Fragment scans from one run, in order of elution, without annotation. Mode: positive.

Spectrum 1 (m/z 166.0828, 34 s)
129.0435 42
121.0816 127
120.0792 799
107.0484 78
104.0556 151
103.0520 999
93.0634 47
91.0502 176
84.9598 50

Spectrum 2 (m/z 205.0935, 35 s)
188.0713 98
184.9594 77
170.0610 125
160.0718 54
159.0935 96
158.0810 105
146.0594 685
144.0790 413
143.0727 613
142.0639 225
134.9972 55
133.0806 84
132.0795 218
131.0691 103
130.0650 290
130.0332 59
118.0633 999
117.0579 180
115.0535 130
93.0540 51
91.0537 111
84.9471 47

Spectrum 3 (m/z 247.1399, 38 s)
188.0693 388
170.0589 228
163.0421 40
155.0580 47
147.0606 191
146.0587 999
145.0837 49
144.0794 411
144.0434 53
143.0720 325
142.0622 115
119.0669 84
118.0645 612
117.0645 49
115.0540 61
91.0489 52

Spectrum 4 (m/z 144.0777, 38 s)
144.0793 952
142.0603 256
129.0446 106
128.0483 102
127.0541 151
126.0483 98
118.0619 167
117.0561 689
116.0577 425
115.0524 999
104.0543 78
103.0549 74
102.0434 156
92.0568 157
91.0545 225
89.0319 91

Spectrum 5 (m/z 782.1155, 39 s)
622.0289 175
161.1053 88
145.0830 128
144.0797 999

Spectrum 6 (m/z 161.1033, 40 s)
155.0599 96
145.0837 204
144.0798 999
143.0714 745
142.0661 47
128.0498 48
127.0493 40
118.0699 76
117.0682 226
116.0565 85
115.0536 326
115.0360 43
103.0537 62
92.0568 44
91.0528 75

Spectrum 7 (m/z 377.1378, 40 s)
355.1667 62
353.1702 59
335.1733 132
291.9493 54
268.7595 51
244.0897 150
243.0897 999
243.0512 65
233.1549 54
217.0780 54
216.0793 65
208.1012 49
200.0765 67
199.0133 50
198.0672 112
181.1360 48
172.0854 248
170.9685 52
163.0785 47
159.0890 53
151.9783 89
115.9603 91

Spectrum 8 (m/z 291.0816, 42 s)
207.0638 189
204.9998 46
189.0494 69
180.0739 49
179.0708 116
177.0517 81
165.0522 106
161.0584 270
158.0403 50
157.0825 123
151.0379 56
148.0461 50
147.0423 251
143.0522 69
140.0427 93
139.0379 999
137.1008 50
124.0445 97
123.0428 611
119.0476 49
115.9574 72
111.0428 87

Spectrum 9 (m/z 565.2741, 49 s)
409.0939 194
292.0913 139
287.0566 359
275.0552 197
273.0804 251
257.0453 363
255.0685 480
243.0623 197
231.0677 254
227.0671 236
207.0698 174
189.0517 344
168.0404 180
167.0339 272
151.0353 142
147.0446 999
145.0648 139
140.0423 170
139.0380 569
123.0416 320
119.0475 311
107.0474 626

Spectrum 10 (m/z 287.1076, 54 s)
287.1117 258
272.0526 78
244.1002 246
243.0852 522
227.0898 72
216.1122 83
216.0747 253
200.0826 84
198.1030 117
198.0602 132
197.0834 86
190.0938 74
173.1057 276
172.0853 631
168.1008 999
168.0746 110
145.0764 201
122.0956 138
119.0461 100
111.0412 100
105.0299 135
91.0529 120

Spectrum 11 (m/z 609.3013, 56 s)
609.3069 999
500.5605 32
323.8379 37
304.0564 55
303.0464 142
197.1320 40

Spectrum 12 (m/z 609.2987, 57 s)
609.3078 314
304.0515 144
303.0488 999

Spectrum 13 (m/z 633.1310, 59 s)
633.1393 999
631.1092 36
622.0256 298
540.0079 29
503.0485 31
487.0867 39
395.0260 149
378.0214 36
377.0189 92
347.0652 35
332.0984 66
331.0985 688
325.0272 117
324.0222 64
304.0512 59
303.0500 304
237.0303 43
219.0185 75
201.0088 32
185.0421 30
129.0522 40

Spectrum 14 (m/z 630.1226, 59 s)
504.0635 54
503.0429 214
487.0811 81
485.0554 74
420.0321 80
419.0189 104
395.0245 356
377.0175 258
340.9900 110
331.0977 999
325.0323 262
324.0175 157
305.0542 63
304.0529 195
303.0476 906
237.0253 113
219.0158 239
203.0240 59
201.0063 75
185.0065 84
147.0616 56
98.9753 53

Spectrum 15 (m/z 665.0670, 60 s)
623.0271 86
622.0214 999
601.9772 51
540.0114 129
520.0501 50
519.0156 165
501.0123 63
460.9844 49
433.9862 58
427.9810 90
417.0035 80
415.9852 64
394.9868 54
392.9731 114
391.9881 50
389.9539 52
388.9687 114
387.9417 84
374.9732 71
200.9814 49

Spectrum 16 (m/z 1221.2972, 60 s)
465.1037 98
304.0509 153
303.0485 999

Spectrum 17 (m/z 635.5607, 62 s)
633.1392 999
631.0819 52
622.0289 459
521.0458 56
487.0938 86
485.0394 71
445.0501 67
395.0246 199
392.9759 65
377.0157 197
355.1902 70
332.1067 97
331.0976 480
325.0336 80
324.9265 54
324.0172 90
304.0606 111
303.0441 301
273.0376 62
245.0244 97
219.0138 96
204.0246 57

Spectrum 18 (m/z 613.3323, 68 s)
613.3381 999
304.0516 142
303.0491 580
189.1001 42

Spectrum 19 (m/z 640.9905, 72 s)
639.3414 113
637.9628 120
619.9641 97
603.0319 134
602.0224 999
599.9648 51
582.0057 101
562.0098 76
540.0047 126
518.0016 121
455.9862 51
455.9594 57
393.9732 64
371.9637 100
293.1931 102
290.0118 54
237.1654 69
232.9993 51
223.1200 69
222.1139 319
219.1514 86
150.0941 55

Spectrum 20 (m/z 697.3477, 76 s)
622.0295 999
602.0061 292
385.1856 259
271.1688 256

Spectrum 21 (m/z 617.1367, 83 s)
595.0856 171
558.0109 191
540.0063 999
477.9859 516
475.9926 745
455.9946 341
415.9702 257
393.9672 405
359.1874 193
355.2073 187
351.9513 205
339.2151 331
335.1658 442
332.1014 173
331.1022 712
329.9572 279
321.2144 155
309.0313 191
308.0332 245
308.0086 165
269.0852 189
165.0629 195

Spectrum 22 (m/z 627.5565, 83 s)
626.0250 65
625.0335 273
624.0333 999
623.9540 57
622.0255 280
560.0232 63
543.0060 53
542.0095 125
541.0052 62
487.0702 46
479.9886 66
394.9777 60
380.0263 51
379.0307 138
361.0256 85
343.0222 53
333.9478 44
322.2209 45
287.0599 127
269.9405 46
267.9403 54
203.0161 46

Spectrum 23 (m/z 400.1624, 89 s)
373.9609 123
355.9603 119
353.9568 80
352.2002 91
339.2172 197
331.9568 107
311.9436 90
247.9332 129
247.1247 172
243.9381 93
229.9180 86
222.1125 185
221.1081 999
204.9772 84
167.9986 77
151.9799 202
148.9636 153
133.9699 617
131.9751 148
117.9585 87
115.9571 485
113.9620 103

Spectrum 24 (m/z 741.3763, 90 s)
622.0400 999
579.6216 345
417.1470 432
339.2493 397

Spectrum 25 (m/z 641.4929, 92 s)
639.9626 54
637.9810 46
622.0221 49
603.0315 103
602.0237 999
582.0040 80
562.0015 54
540.0051 123
538.0208 40
517.9938 95
477.9692 50
455.9837 81
374.3080 40
371.9670 43
350.9971 41
339.2211 41
263.9233 41
229.0829 61

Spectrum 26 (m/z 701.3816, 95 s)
698.3546 319
644.0114 988
622.0461 528
622.0081 433
181.0472 999
134.0899 418

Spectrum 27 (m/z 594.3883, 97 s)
578.3971 94
577.3912 410
576.3889 999
574.3741 69
255.2099 61
112.0734 157

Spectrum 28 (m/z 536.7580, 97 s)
528.7645 193
528.2634 579
527.7644 999
527.6776 53
527.2486 45
479.1403 92
457.2047 47
416.3422 46
415.3407 87
414.3334 405
329.0858 57
253.1948 64
161.1343 92
149.0955 62
145.1008 51
145.0479 132
140.1084 43
119.0880 69
115.0365 63
112.0745 382
97.0302 54
85.0286 44

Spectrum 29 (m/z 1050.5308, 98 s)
1035.5526 46
1034.5441 142
1033.5426 437
1032.5394 999
1032.4331 45
622.0364 56

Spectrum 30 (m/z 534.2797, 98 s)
528.7656 84
528.2670 574
527.7648 999
527.2679 83
479.1269 85
457.2098 63
456.2001 101
415.3405 149
414.3364 690
255.2076 75
169.0483 65
163.1164 68
161.1314 130
158.1044 67
145.0515 191
133.0489 81
131.0858 88
127.0364 69
115.0381 143
112.0751 564
97.0297 93
84.0799 89

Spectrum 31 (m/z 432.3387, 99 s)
415.3435 202
414.3351 999
412.3147 56
273.2267 118
273.0778 52
255.2104 58
161.1308 86
147.0431 46
124.1107 42
112.0751 201
105.0344 44

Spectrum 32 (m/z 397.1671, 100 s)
373.9644 49
353.1711 43
352.1721 208
351.1705 820
221.1028 65
191.0898 71
190.0854 999
164.0685 233
162.0899 58
151.9793 45
146.0992 105
144.0802 78
133.9686 166
131.0711 57
130.0678 62
118.0641 286
117.0624 68
115.9597 48
113.9606 42
91.0523 50

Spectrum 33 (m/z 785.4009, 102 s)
785.4118 999
623.0112 58
602.0209 49
529.0704 49
463.1308 64
331.0819 217
237.7599 54
89.0581 50

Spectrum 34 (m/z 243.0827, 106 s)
217.0764 90
216.0751 637
200.0817 180
199.0691 223
198.0661 999
197.0802 48
190.1019 63
173.0890 112
172.0851 964
171.0692 50
171.0407 43
170.0717 310
157.0670 92
146.0760 65
145.0748 257
130.0626 96
118.0640 50
116.0459 58
103.0546 86

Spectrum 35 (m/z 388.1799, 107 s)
371.1609 117
354.1424 75
353.1501 181
311.1308 80
287.1068 75
216.0726 63
203.0908 57
192.0728 116
191.0699 999
179.0735 121
163.0754 68
163.0476 63
151.0730 107
151.0396 107
137.0656 58
133.9679 64
133.0639 898
121.0591 79
117.0682 77
112.0880 111
107.0517 58
105.0689 79

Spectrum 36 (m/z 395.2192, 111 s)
393.2015 52
357.2291 59
351.8142 49
337.2040 49
329.1587 65
325.1477 51
307.1352 59
273.1274 123
272.1277 999
257.1008 58
243.0915 71
233.0884 48
212.1041 67
201.0214 47
200.0425 52
196.1131 57
181.0803 92

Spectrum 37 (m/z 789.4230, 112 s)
622.0309 472
365.0681 332
304.0621 433
207.0595 374
177.0569 999
149.0625 382

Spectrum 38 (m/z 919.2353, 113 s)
304.0518 140
303.0498 999
292.0904 41
291.0876 156
245.0809 83
178.0568 102
177.0544 514
167.0326 125

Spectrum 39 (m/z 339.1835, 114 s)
182.0780 58
165.0747 166
164.0708 999
137.0747 51
136.0747 480
122.0614 41

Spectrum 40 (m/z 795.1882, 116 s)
731.9327 96
729.9375 201
711.9214 155
655.2601 67
602.0112 68
578.2747 71
527.7333 65
492.2066 84
464.2099 108
443.2006 67
403.1754 82
400.2031 113
382.1826 93
367.1614 84
350.1411 169
311.1405 100
310.1354 120
264.1388 198
263.1396 999
195.0755 80
155.0847 69
110.0702 498

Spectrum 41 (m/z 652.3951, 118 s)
634.3946 130
622.0297 44
594.3883 52
593.3913 334
592.3864 999
575.3871 103
574.3766 207
546.3522 65
545.3515 220
435.2705 191
273.2172 57
256.2144 75
255.2132 351
207.0626 44
178.1233 84
165.0944 54
161.1310 45
161.0932 52
121.0660 42
97.0300 47

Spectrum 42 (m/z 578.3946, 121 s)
576.3856 99
562.4055 57
561.3975 155
560.3933 431
436.2777 55
435.2711 206
416.3533 46
273.2214 137
256.2151 190
255.2113 999
255.1659 44
173.1316 46
161.1306 241
159.1152 76
147.1161 220
144.1377 42
135.1192 40
126.1245 63
124.1121 48
114.0896 61

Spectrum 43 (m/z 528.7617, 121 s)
520.7740 148
519.7667 237
479.1373 420
457.7037 208
457.2084 423
417.3598 359
416.3531 999
398.3411 162
273.2179 121
255.2108 463
162.1353 119
161.1329 530
149.1316 133
147.1152 231
145.0996 128
145.0489 319
131.0851 184
126.1278 155
121.0970 180
114.0893 276
97.0279 168
95.0483 166

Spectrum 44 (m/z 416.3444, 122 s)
414.3253 100
399.3456 201
398.3406 561
395.1508 175
274.2254 235
273.2235 782
256.2195 207
256.0450 186
255.2099 612
236.1068 93
216.1836 96
213.1690 187
188.0700 154
173.1365 172
173.0645 99
163.1140 142
162.1367 209
161.1319 999
147.1166 122
134.1052 118
124.1068 92
107.0823 103

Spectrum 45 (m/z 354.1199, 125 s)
279.0934 208
254.0821 123
253.0794 827
247.1250 99
222.1079 80
221.1076 468
211.0388 139
210.0372 999

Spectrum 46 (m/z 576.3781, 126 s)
573.3724 70
435.2745 121
415.3413 73
414.3423 146
397.3377 43
396.3228 125
273.2241 110
256.2141 174
255.2112 999
199.1454 58
185.1289 40
175.1432 57
173.1308 81
162.1308 54
161.1318 253
147.1185 126
145.1035 46
142.1174 67
135.1189 44
133.0852 43
127.0364 67

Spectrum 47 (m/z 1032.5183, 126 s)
1029.5348 216
874.6080 241
677.4700 274
622.0262 268
576.3861 235
415.3434 357
414.3337 999
396.3342 346
273.2230 534
255.2134 609
163.0547 277

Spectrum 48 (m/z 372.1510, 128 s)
177.0859 107
176.0815 999
149.0536 66
148.0868 125
148.0499 520

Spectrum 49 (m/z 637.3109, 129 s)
602.0180 73
512.2484 60
470.2605 72
469.2566 178
345.1748 229
344.1744 999
343.1668 302

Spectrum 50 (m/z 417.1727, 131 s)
295.1174 59
294.1129 289
248.1083 47
234.0921 196
189.0747 134
188.0705 999
146.0591 149
144.0797 45
130.0636 218
108.0506 57
107.0479 624

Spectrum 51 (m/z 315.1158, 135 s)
279.1028 96
264.0759 53
261.0927 64
233.1003 77
203.0695 51
177.0578 48
175.0735 70
165.0561 85
161.0602 97
159.0827 48
149.0611 105
146.0707 62
145.0635 470
137.0571 53
134.0646 107
133.0643 999
131.0493 51
123.0428 480
107.0475 245
106.0708 49
105.0676 296
103.0506 54

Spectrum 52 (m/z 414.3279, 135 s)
397.3294 432
396.3290 787
351.0384 202
294.1377 349
293.1148 243
272.1979 187
271.2064 710
254.1989 540
253.1960 999
236.9867 230
234.0904 195
217.0825 255
188.0701 463
175.1133 270
172.0814 187
171.1172 235
159.1155 393
157.1024 476
137.0552 201
133.0638 193
126.1259 278
120.0794 202

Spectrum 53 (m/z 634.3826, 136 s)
616.3839 112
576.3821 83
575.3799 413
574.3754 999
556.3643 93
546.3502 52
545.3484 192
433.2580 123
271.2064 229
254.2000 141
253.1945 619
197.1332 47
163.1102 77
159.1157 44
157.1004 137
149.0959 179
131.0837 54
121.1001 54

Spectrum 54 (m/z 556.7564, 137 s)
527.7626 402
527.2584 598
526.7591 999
518.2436 212
517.7443 195
479.1429 330
472.3448 197
456.1987 335
414.3345 501
412.3209 312
363.0639 325
271.2062 368
254.1993 194
253.1964 775
163.1098 219
159.1138 202
157.1008 219
149.0966 645
145.0460 246
131.0840 236
123.0797 180
121.0986 204

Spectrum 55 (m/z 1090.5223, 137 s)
1073.5377 41
1072.5352 49
1033.5490 43
1032.5287 191
1031.5217 474
1030.5234 999
634.3964 54
412.3216 115
394.3028 70
383.3018 41
365.2824 52
325.1158 77
295.0998 73
271.2055 101
259.0911 50
254.1978 47
253.1964 211
166.1256 77
163.0572 93
149.0928 64
145.0494 60
127.0376 41

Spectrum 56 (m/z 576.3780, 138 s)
560.3866 65
559.3826 319
558.3799 865
433.2602 66
396.3270 58
272.2096 44
271.2062 209
254.1991 204
253.1955 999
197.1321 56
171.1169 68
159.1159 110
157.1009 275
147.1158 140
145.1000 66
143.0847 46
133.1003 66
126.1266 106
124.1114 53
121.1001 62
114.0900 137
109.1000 70

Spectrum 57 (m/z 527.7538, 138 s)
519.7602 256
519.2612 592
518.7609 999
479.1379 227
462.2459 113
461.7436 201
456.7020 255
456.1993 480
446.7383 104
415.3387 211
414.3379 688
396.3276 102
271.2052 94
253.1951 446
159.1158 115
157.1003 239
147.1169 134
145.0497 176
127.0373 98
126.1260 157
124.1100 93
115.0377 114

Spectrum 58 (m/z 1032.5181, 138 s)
1014.5323 77
900.4986 80
870.4865 68
577.3946 140
576.3918 418
433.2581 55
415.3421 261
414.3375 999
397.3302 130
396.3271 576
325.1144 90
295.1049 101
271.2067 134
259.0813 51
254.1987 48
253.1953 253
163.0605 138
145.0490 181
144.1366 52
133.0483 74
127.0380 46
115.0392 53

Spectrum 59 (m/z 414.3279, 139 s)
398.3408 288
397.3291 162
396.3264 828
273.2215 326
272.2106 120
271.2063 726
255.2095 307
254.2004 230
253.1954 999
211.1479 97
175.1115 161
171.1160 92
161.1323 403
159.1163 272
157.1004 354
147.1154 230
145.1027 167
133.0987 108
126.1248 99
124.1109 130
121.1012 96
109.1000 97

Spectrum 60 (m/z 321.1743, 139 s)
285.1599 52
275.1725 61
261.1594 74
233.1684 110
196.0962 145
178.0871 341
169.1084 71
168.1020 603
151.0953 150
150.0908 999
149.0814 50
137.0780 163
136.0756 894
134.0950 80
126.0882 90
122.0936 61
109.0806 47
108.0793 864

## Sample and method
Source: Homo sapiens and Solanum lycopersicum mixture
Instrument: maXis
Preparation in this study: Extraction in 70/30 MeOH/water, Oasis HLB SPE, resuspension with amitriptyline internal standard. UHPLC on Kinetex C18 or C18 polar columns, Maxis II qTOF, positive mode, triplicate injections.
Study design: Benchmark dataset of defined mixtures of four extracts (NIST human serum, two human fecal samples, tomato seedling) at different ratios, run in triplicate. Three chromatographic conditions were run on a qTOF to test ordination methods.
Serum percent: 25
Extract: 70/30 methanol/water, SPE Oasis HLB
Material: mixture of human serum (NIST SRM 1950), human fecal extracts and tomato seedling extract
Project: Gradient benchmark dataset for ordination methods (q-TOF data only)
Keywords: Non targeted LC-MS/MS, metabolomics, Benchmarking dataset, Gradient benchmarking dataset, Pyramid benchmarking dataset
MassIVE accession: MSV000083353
